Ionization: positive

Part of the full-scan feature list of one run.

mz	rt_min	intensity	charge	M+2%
403.772	10.60	1.6e4	-	-
778.045	10.60	1.6e4	-	-
722.499	10.60	1.5e4	-	-
328.896	10.60	1.4e4	-	-
784.864	10.60	1.3e4	-	-
805.080	10.60	1.3e4	-	-
457.266	10.60	1.2e4	-	-
829.532	10.60	1.2e4	-	-
786.067	10.60	1.2e4	-	-
802.513	10.60	1.2e4	1	-
723.050	10.60	1.2e4	-	-
410.761	10.60	1.2e4	2	-
776.551	10.60	1.2e4	-	-
373.266	10.60	1.2e4	-	-
346.259	10.60	9.3e3	-	-
738.524	10.60	8.0e3	-	-
199.950	10.60	7.8e3	-	-
974.483	10.60	7.7e3	-	-
399.976	10.60	6.1e3	-	-
800.514	10.60	5.9e3	-	-
385.755	10.61	3.2e4	2	-
380.267	10.61	3.1e4	-	-
426.319	10.61	3.0e4	2	-
424.777	10.61	2.9e4	-	-
764.055	10.61	2.7e4	-	-
689.554	10.61	2.6e4	-	-
748.523	10.61	2.4e4	-	-
692.559	10.61	2.4e4	-	-
477.754	10.61	2.4e4	-	-
404.785	10.61	2.3e4	2	-
383.785	10.61	2.2e4	2	-
381.740	10.61	2.2e4	-	-
425.309	10.61	2.1e4	-	-
386.760	10.61	2.0e4	-	-
700.525	10.61	2.0e4	-	-
273.917	10.61	2.0e4	-	-
364.257	10.61	1.9e4	-	-
456.754	10.61	1.9e4	-	-
473.237	10.61	1.7e4	1	-
339.219	10.61	1.7e4	-	-
753.537	10.61	1.6e4	-	-
716.512	10.61	1.6e4	-	-
362.760	10.61	1.5e4	-	-
336.220	10.61	1.5e4	-	-
797.623	10.61	1.4e4	-	-
489.227	10.61	1.4e4	-	-
395.758	10.61	1.4e4	-	-
717.583	10.61	1.4e4	-	-
331.843	10.61	1.3e4	-	-
472.733	10.61	1.3e4	-	-
806.081	10.61	1.3e4	-	-
701.545	10.61	1.2e4	-	-
361.270	10.61	1.1e4	-	-
360.220	10.61	1.1e4	-	-
382.748	10.61	1.1e4	-	-
476.747	10.61	1.1e4	-	-
461.802	10.61	1.1e4	-	-
490.810	10.61	1.0e4	-	-
702.549	10.61	9.8e3	-	-
476.308	10.61	9.7e3	-	-
404.284	10.61	9.7e3	-	-
385.281	10.61	9.5e3	-	-
401.761	10.61	9.5e3	-	-
264.268	10.61	9.2e3	-	-
758.037	10.61	9.0e3	-	-
736.589	10.61	8.8e3	-	-
159.946	10.61	7.5e3	-	-
303.216	10.61	7.5e3	-	-
427.317	10.61	7.4e3	-	-
316.721	10.61	7.1e3	-	-
417.794	10.61	6.6e3	-	-
360.844	10.61	6.6e3	-	-
447.216	10.61	6.3e3	-	-
526.295	10.61	6.3e3	-	-
583.507	10.61	6.3e3	-	-
449.237	10.61	5.9e3	-	-
611.538	10.61	5.7e3	-	-
520.340	10.61	5.3e3	-	-
247.891	10.61	2.8e4	-	-
721.578	10.61	2.7e4	-	-
603.532	10.61	2.2e4	1	-
577.515	10.61	2.0e4	1	-
337.204	10.61	1.7e4	-	-
605.551	10.61	1.7e4	1	-
601.517	10.61	1.6e4	1	-
378.758	10.61	1.5e4	-	-
394.750	10.61	1.4e4	-	-
464.348	10.61	1.3e4	-	-
242.913	10.61	1.3e4	-	-
408.769	10.61	9.2e3	-	-
294.834	10.61	9.0e3	-	-
363.275	10.61	9.0e3	-	-
384.781	10.61	8.8e3	-	-
599.497	10.61	7.9e3	-	-
585.520	10.61	6.7e3	-	-
370.749	10.61	6.3e3	-	-
502.501	10.61	6.0e3	-	-
493.238	10.61	5.9e3	-	-
429.730	10.61	5.7e3	-	-
377.743	10.61	5.5e3	-	-
627.531	10.62	2.3e4	1	-
100.956	10.62	2.0e4	-	-
407.759	10.62	1.9e4	2	-
575.502	10.62	1.7e4	-	-
379.252	10.62	1.7e4	2	-
143.981	10.62	1.3e4	-	-
335.167	10.62	1.3e4	-	-
347.817	10.62	1.1e4	-	-
288.916	10.62	1.1e4	-	-
299.888	10.62	1.1e4	-	-
303.884	10.62	9.1e3	-	-
625.513	10.62	8.5e3	-	-
369.746	10.62	8.3e3	-	-
480.723	10.62	6.6e3	-	-
420.763	10.62	6.4e3	-	-
925.511	10.62	6.2e3	1	-
494.241	10.62	5.0e3	-	-
124.956	10.62	1.7e4	-	-
407.255	10.62	9.1e3	-	-
173.930	10.62	7.0e3	-	-
327.205	10.62	5.5e3	-	-
135.991	10.62	4.5e3	-	-
145.933	10.62	3.7e3	-	-
943.393	10.63	2.9e4	1	-
163.990	10.63	2.1e4	-	-
941.390	10.63	1.5e4	-	-
969.414	10.63	1.4e4	-	-
167.985	10.63	9.6e3	-	-
971.416	10.63	8.8e3	-	-
231.138	10.63	6.9e3	-	-
463.256	10.63	6.5e3	-	-
629.548	10.63	6.5e3	-	-
108.961	10.63	5.9e3	-	-
929.400	10.63	4.9e3	-	-
472.234	10.63	4.2e3	-	-
241.884	10.63	2.8e4	-	-
174.954	10.63	2.5e4	-	-
369.351	10.63	2.0e4	1	-
133.927	10.63	1.4e4	-	-
126.970	10.63	1.2e4	-	-
182.962	10.63	1.1e4	-	-
186.956	10.63	1.0e4	-	-
259.892	10.63	6.6e3	-	-
117.957	10.63	6.6e3	-	-
266.935	10.63	6.1e3	-	-
189.114	10.63	5.8e3	-	-
296.860	10.63	4.8e3	-	-
262.915	10.63	4.5e3	-	-
213.889	10.63	4.4e3	-	-
225.911	10.64	3.0e4	1	-
131.929	10.64	2.9e4	-	-
90.506	10.64	2.4e4	-	-
115.962	10.64	1.8e4	-	-
278.891	10.64	1.3e4	-	-
125.082	10.64	1.2e4	-	-
197.914	10.64	1.0e4	-	-
238.943	10.64	9.5e3	-	-
99.512	10.64	8.2e3	-	-
127.966	10.64	7.5e3	-	-
149.082	10.64	7.4e3	-	-
201.974	10.64	6.6e3	-	-
293.853	10.64	4.7e3	-	-
69.994	10.64	4.5e3	-	-
111.983	10.64	1.9e4	-	-
184.002	10.64	1.9e4	-	-
91.505	10.64	1.1e4	-	-
165.113	10.64	9.1e3	-	-
163.097	10.64	8.9e3	-	-
272.933	10.64	8.7e3	-	-
156.984	10.64	8.6e3	-	-
237.866	10.64	7.8e3	-	-
261.888	10.64	6.7e3	-	-
148.085	10.64	6.7e3	-	-
101.950	10.64	5.7e3	-	-
209.936	10.64	5.3e3	-	-
154.005	10.64	5.0e3	-	-
136.463	10.64	4.6e3	-	-
256.951	10.64	4.6e3	-	-
100.509	10.64	4.1e3	-	-
81.520	10.65	3.0e4	-	-
247.167	10.65	1.7e4	-	-
118.065	10.65	1.4e4	-	-
258.887	10.65	1.3e4	-	-
68.994	10.65	1.1e4	-	-
149.956	10.65	7.5e3	-	-
169.977	10.66	3.0e4	-	-
184.985	10.66	4.7e3	-	-
247.894	10.67	2.1e4	-	-
275.888	10.67	1.6e4	-	-
112.956	10.68	2.9e4	-	-
82.014	10.68	8.4e3	-	-
73.532	10.68	5.8e3	-	-
392.815	10.68	1.3e4	-	-
189.961	10.68	5.4e3	-	-
123.040	10.69	1.7e4	-	-
61.008	10.69	9.9e3	-	-
244.946	10.69	5.8e3	-	-
176.553	10.69	4.3e3	-	-
237.907	10.69	6.1e3	-	-
288.920	10.70	1.0e4	-	-
156.040	10.70	8.2e3	-	-
325.870	10.70	4.5e3	-	-
372.870	10.70	4.1e3	1	-
260.922	10.70	2.4e4	-	-
236.939	10.70	1.1e4	-	-
297.876	10.70	9.4e3	-	-
176.970	10.70	8.4e3	-	-
260.925	10.71	2.2e4	-	-
273.951	10.71	6.7e3	-	-
56.966	10.71	4.9e3	-	-
257.975	10.71	4.7e3	-	-
282.907	10.71	4.2e3	-	-
315.879	10.71	3.9e3	-	-
258.883	10.71	1.1e4	-	-
148.977	10.71	6.5e3	-	-
168.024	10.71	4.4e3	-	-
265.900	10.71	4.3e3	-	-
167.013	10.72	2.5e4	-	-
279.092	10.72	6.6e3	-	-
89.940	10.72	5.3e3	-	-
167.549	10.72	4.9e3	-	-
273.955	10.73	5.8e3	-	-
282.903	10.73	4.2e3	-	-
171.992	10.73	1.6e4	-	-
226.955	10.75	3.9e3	-	-
279.092	10.76	7.9e3	-	-
261.895	10.77	5.7e3	-	-
259.892	10.78	4.5e3	-	-
176.553	10.78	4.0e3	-	-
177.951	10.79	1.3e4	-	-
302.927	10.80	8.0e3	-	-
322.868	10.80	3.8e3	-	-
279.913	10.81	3.7e3	-	-
261.898	10.82	5.5e3	-	-
218.974	10.83	1.5e4	-	-
307.905	10.84	5.9e3	-	-
323.877	10.84	4.3e3	-	-
277.870	10.86	4.3e3	-	-
202.995	10.86	4.0e3	-	-
323.881	10.87	5.3e3	-	-
295.883	10.87	3.7e3	-	-
98.512	10.88	7.9e3	-	-
175.535	10.88	3.9e3	2	-
199.976	10.88	5.0e3	-	-
279.913	10.88	3.7e3	-	-
258.887	10.89	1.2e4	-	-
318.898	10.90	1.0e4	-	-
279.092	10.90	7.7e3	-	-
276.895	10.91	9.7e3	-	-
234.946	10.91	8.0e3	1	-
295.879	10.91	4.2e3	-	-
336.909	10.92	4.4e3	-	-
129.068	10.92	4.1e3	-	-
246.861	10.92	4.0e3	-	-
334.871	10.92	7.1e3	-	-
287.889	10.93	2.2e4	-	-
255.938	10.93	1.3e4	-	-
145.956	10.94	5.7e3	-	-
166.469	10.94	5.0e3	-	-
259.892	10.94	1.0e4	-	-
277.870	10.94	5.1e3	-	-
272.929	10.95	3.7e3	-	-
152.996	10.96	3.9e3	-	-
275.888	10.96	3.7e3	-	-
202.999	10.96	3.7e3	-	-
246.861	10.97	4.2e3	-	-
114.966	10.97	1.3e4	-	-
195.960	10.97	6.1e3	-	-
165.049	10.97	3.8e3	-	-
336.907	10.98	4.1e3	-	-
72.937	10.99	4.6e3	-	-
219.896	11.00	6.3e3	-	-
88.951	11.00	2.3e4	-	-
198.940	11.00	2.0e4	-	-
77.038	11.00	1.2e4	-	-
88.021	11.00	1.2e4	-	-
100.111	11.00	1.1e4	-	-
131.084	11.00	1.0e4	-	-
280.096	11.00	9.8e3	-	-
192.940	11.00	4.9e3	-	-
200.995	11.01	1.2e4	-	-
236.939	11.01	9.6e3	-	-
323.878	11.01	6.4e3	-	-
129.953	11.02	6.9e3	-	-
248.900	11.03	5.5e3	-	-
277.867	11.03	4.5e3	-	-
279.913	11.03	3.8e3	-	-
234.946	11.04	7.3e3	-	-
193.929	11.05	4.2e3	-	-
355.039	11.07	5.2e3	-	-
219.899	11.07	6.6e3	-	-
295.881	11.07	4.6e3	-	-
97.968	11.08	2.0e4	-	-
260.922	11.09	5.4e3	-	-
115.978	11.11	5.5e3	-	-
231.901	11.11	3.7e3	-	-
279.092	11.11	6.0e3	-	-
305.899	11.12	5.6e3	-	-
155.976	11.12	5.0e3	-	-
290.944	11.13	3.6e3	-	-
261.895	11.14	4.7e3	-	-
142.969	11.15	1.3e4	-	-
258.887	11.18	6.4e3	-	-
97.992	11.20	1.8e4	-	-
261.898	11.20	5.0e3	-	-
142.972	11.20	1.3e4	-	-
260.925	11.22	4.4e3	-	-
219.896	11.22	5.6e3	-	-
97.968	11.23	1.7e4	-	-
218.977	11.25	5.3e3	-	-
247.891	11.28	4.2e3	-	-
248.897	11.28	3.9e3	-	-
272.933	11.29	3.8e3	-	-
276.899	11.30	4.7e3	-	-
218.974	11.30	5.0e3	-	-
234.946	11.30	4.3e3	-	-
232.927	11.33	4.7e3	-	-
276.895	11.34	4.2e3	-	-
276.899	11.35	4.2e3	-	-
231.904	11.35	4.1e3	-	-
219.899	11.40	5.5e3	-	-
257.975	11.40	4.3e3	-	-
237.074	11.41	4.3e3	-	-
261.895	11.42	4.4e3	-	-
355.045	11.42	4.2e3	-	-
130.016	11.43	4.0e3	-	-
261.898	11.45	4.6e3	-	-
272.933	11.45	3.8e3	-	-
260.922	11.45	4.1e3	-	-
231.904	11.47	4.5e3	-	-
218.977	11.48	4.3e3	-	-
232.927	11.49	5.8e3	-	-
241.978	11.50	3.1e4	-	-
88.951	11.50	2.7e4	-	-
77.038	11.50	2.0e4	-	-
198.939	11.50	1.8e4	-	-
188.920	11.50	1.5e4	-	-
88.022	11.50	1.4e4	-	-
273.951	11.50	1.3e4	-	-
220.873	11.50	1.3e4	-	-
231.908	11.50	1.1e4	-	-
100.110	11.50	9.4e3	-	-
229.143	11.50	5.5e3	-	-
216.951	11.50	3.8e3	-	-
257.979	11.51	5.1e3	-	-
307.905	11.51	3.7e3	-	-
218.977	11.54	4.3e3	-	-
272.933	11.56	4.1e3	-	-
257.975	11.59	5.1e3	-	-
279.092	11.60	5.7e3	-	-
230.893	11.63	9.2e3	-	-
257.975	11.63	6.2e3	-	-
257.979	11.63	5.2e3	-	-
231.907	11.65	5.1e3	-	-
218.974	11.67	4.2e3	-	-
272.933	11.70	4.0e3	-	-
307.907	11.70	3.8e3	-	-
273.955	11.70	1.3e4	-	-
279.910	11.70	4.1e3	-	-
220.166	11.71	4.5e3	-	-
231.910	11.72	5.0e3	-	-
272.936	11.72	4.0e3	-	-
112.957	11.77	4.3e3	-	-
272.933	11.77	4.0e3	-	-
255.942	11.78	8.7e3	-	-
220.166	11.78	4.5e3	-	-
220.166	11.84	4.2e3	-	-
220.026	11.87	5.5e3	-	-
236.939	11.87	5.5e3	-	-
220.169	11.87	4.6e3	-	-
279.907	11.90	3.9e3	-	-
220.023	11.90	5.6e3	-	-
218.974	11.90	3.7e3	-	-
241.979	11.94	3.7e3	-	-
